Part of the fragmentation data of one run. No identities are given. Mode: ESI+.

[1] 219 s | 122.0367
strong (>30%): 105.016 122.036
medium (5-30%): 106.021
weak (<5%): 79.010

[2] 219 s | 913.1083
strong (>30%): 423.174 441.177
medium (5-30%): 119.030 128.990 140.951 146.997 158.956 177.083 189.075 202.078 203.087 217.094 278.982 405.173 424.176 442.176 599.125 635.137

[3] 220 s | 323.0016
strong (>30%): 323.002
medium (5-30%): 95.037 153.996 227.076 267.055 267.924 276.021 294.871 316.961
weak (<5%): 101.023 119.901 170.916 217.983 231.019 273.927 274.950 316.820 317.949

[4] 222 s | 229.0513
strong (>30%): 229.050
medium (5-30%): 86.053 96.033 138.048 141.075 154.028 169.018 181.017 183.030 211.011

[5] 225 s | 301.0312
strong (>30%): 113.005
medium (5-30%): 114.011 158.971 171.028 183.079 183.930 205.057 209.920 218.873 223.873 228.903 273.006 277.806 293.045 298.804 298.928 298.960 299.017

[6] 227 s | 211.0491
strong (>30%): 211.047
medium (5-30%): 86.051 98.009 114.037 181.902
weak (<5%): 84.002 115.047 130.929 138.066 140.080 151.044 154.002 161.928 166.942 167.044 167.073 183.066 184.075

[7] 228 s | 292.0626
strong (>30%): 120.022 166.010
medium (5-30%): 85.056 121.029 148.989 167.012 184.952 185.047 249.121 279.999
weak (<5%): 91.005 127.057 165.981 178.918 185.010 215.860 233.027 250.858

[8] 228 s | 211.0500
strong (>30%): 211.050
medium (5-30%): 86.029 86.052 114.037 154.003 155.085 167.050 183.067 209.104
weak (<5%): 123.055 127.022 129.032 130.934 138.059 166.047 166.981 184.070 194.028

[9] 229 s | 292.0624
strong (>30%): 120.023 166.011
medium (5-30%): 80.905 93.023 117.943 121.024 122.023 127.049 130.037 138.906 158.855 167.016 194.997 226.968 230.033 246.065 265.748 277.019

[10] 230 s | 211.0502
strong (>30%): 211.050
medium (5-30%): 86.052 98.013 114.035 137.094 155.967 189.893
weak (<5%): 87.051 121.011 128.936 135.049 138.063 143.928 154.000 155.080 183.063 183.922 184.068

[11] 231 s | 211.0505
strong (>30%): 211.051
medium (5-30%): 86.052 98.010 154.002
weak (<5%): 87.050 97.053 114.037 138.064 141.004 147.025 149.040 150.967 155.076 170.111 176.924 183.070 194.891 201.012

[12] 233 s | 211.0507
strong (>30%): 211.050
medium (5-30%): 86.049 154.004 183.070
weak (<5%): 98.010 114.036 114.995 128.960 139.066 143.920 145.961 148.966 152.006 155.085 166.050 168.840 176.924 192.912

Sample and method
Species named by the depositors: Homo sapiens
Acquired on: maXis
Study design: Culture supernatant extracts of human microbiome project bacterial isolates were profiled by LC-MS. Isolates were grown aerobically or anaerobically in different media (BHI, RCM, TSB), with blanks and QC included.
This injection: material: culture supernatant; extract: SPE, 100% methanol elution; strain: Staphylococcus epidermidis NIHLM001; method: C18 reverse phase, positive ESI, maXis Impact HD; setting: aerobic; medium: tryptic soy broth
Title: HMP cultures full set
Tags: bacteria, cultures, gut
Accession: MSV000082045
